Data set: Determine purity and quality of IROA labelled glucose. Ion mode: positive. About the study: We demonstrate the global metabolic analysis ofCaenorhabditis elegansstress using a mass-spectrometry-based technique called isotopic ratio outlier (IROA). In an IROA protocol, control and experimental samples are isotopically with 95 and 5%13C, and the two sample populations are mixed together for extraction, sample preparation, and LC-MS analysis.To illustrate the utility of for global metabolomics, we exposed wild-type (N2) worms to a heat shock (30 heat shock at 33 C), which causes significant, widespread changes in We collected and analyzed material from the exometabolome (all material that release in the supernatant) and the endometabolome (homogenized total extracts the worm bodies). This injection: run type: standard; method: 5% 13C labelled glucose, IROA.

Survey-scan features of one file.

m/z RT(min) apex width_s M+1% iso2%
141.959 0.02 4.3e8 2 3 3
159.969 0.02 1.5e8 2 3 6
182.985 0.02 1.5e8 2 4 12
113.964 0.02 1.3e8 2 2 -
139.963 0.02 2.8e7 2 3 8
287.889 0.02 1.2e7 1 - -
157.974 0.02 1.0e7 2 - -
131.974 0.02 1.0e7 2 - -
142.959 0.02 9.4e6 2 17 -
180.990 0.02 9.0e6 2 - -
99.513 0.02 7.7e6 2 - -
111.969 0.02 7.5e6 2 - -
287.015 0.02 7.2e6 2 - -
186.981 0.02 6.9e6 2 - -
89.507 0.02 6.9e6 2 - -
154.990 0.02 6.6e6 2 - -
110.020 0.02 5.9e6 2 - -
97.969 0.02 5.9e6 2 - -
144.982 0.02 4.5e6 2 - -
145.954 0.02 4.4e6 2 - -
100.932 0.02 4.1e6 2 - -
140.996 0.02 3.7e6 2 - -
72.938 0.02 3.5e6 2 - -
87.005 0.02 3.4e6 2 - -
99.014 0.02 3.4e6 2 - -
98.014 0.02 3.2e6 2 - -
100.510 0.02 3.2e6 2 - -
163.965 0.02 3.2e6 2 - -
97.515 0.02 3.0e6 2 - -
116.972 0.02 2.9e6 2 - -
158.972 0.02 2.6e6 2 - -
114.957 0.02 2.3e6 2 - -
223.988 0.02 2.1e6 3 - -
286.012 0.02 2.1e6 2 - -
176.985 0.02 2.1e6 2 - -
117.960 0.02 1.9e6 2 - -
183.986 0.02 1.8e6 2 - -
170.984 0.02 1.6e6 2 - -
77.999 0.02 1.6e6 2 - -
269.005 0.02 1.6e6 2 - -
129.959 0.02 1.4e6 2 - -
96.961 0.02 1.4e6 2 - -
90.948 0.02 1.3e6 2 - -
99.013 0.02 1.2e6 2 - -
98.513 0.03 4.8e7 2 - -
140.962 0.03 8.1e6 2 - -
140.951 0.03 7.7e6 2 - -
126.972 0.03 3.2e6 2 - -
154.967 0.03 3.1e6 2 - -
160.970 0.03 2.9e6 2 - -
157.981 0.03 2.8e6 2 - -
112.967 0.03 2.8e6 2 - -
114.964 0.03 2.7e6 2 - -
118.943 0.03 2.6e6 2 - -
125.964 0.03 2.3e6 2 - -
142.967 0.03 2.0e6 2 - -
155.974 0.03 2.0e6 2 - -
172.977 0.03 1.7e6 2 - -
200.972 0.03 1.7e6 3 - -
138.995 0.03 1.6e6 2 - -
201.998 0.03 1.3e6 2 - -
195.994 0.03 1.1e6 2 - -
112.956 0.03 1.1e6 2 - -
165.983 0.03 2.1e6 2 - -
102.046 0.07 2.1e7 1 - -
89.042 0.09 2.5e7 2 - -
88.076 0.09 1.8e7 3 - -
157.084 0.09 1.9e6 13 - -
89.042 0.12 2.6e7 3 - -
88.076 0.13 1.8e7 7 - -
89.042 0.14 2.4e7 2 - -
88.024 0.15 2.5e6 6 - -
102.046 0.16 2.1e7 2 - -
89.042 0.20 2.5e7 2 - -
88.024 0.22 2.6e6 8 - -
89.042 0.24 2.5e7 2 - -
159.969 0.26 7.4e6 30 - -
88.076 0.26 1.5e7 5 - -
102.046 0.28 2.0e7 5 - -
88.076 0.30 1.3e7 2 - -
89.042 0.31 2.7e7 2 - -
102.046 0.31 2.1e7 5 - -
89.042 0.32 2.7e7 2 - -
89.042 0.34 2.5e7 2 - -
88.076 0.36 1.3e7 2 - -
102.046 0.39 2.0e7 1 - -
89.042 0.44 2.6e7 6 - -
102.046 0.51 2.0e7 4 - -
130.967 0.53 4.6e6 34 - -
88.076 0.55 1.3e7 3 - -
89.042 0.59 2.2e7 2 - -
128.951 0.60 3.0e6 33 - -
102.046 0.61 2.0e7 5 - -
89.042 0.62 2.5e7 3 - -
171.993 0.65 1.5e6 33 - -
158.961 0.65 6.6e6 33 - -
148.977 0.65 3.3e6 33 - -
79.019 0.66 1.1e7 9 - -
90.526 0.66 1.4e7 1 - -
70.013 0.67 9.5e6 2 - -
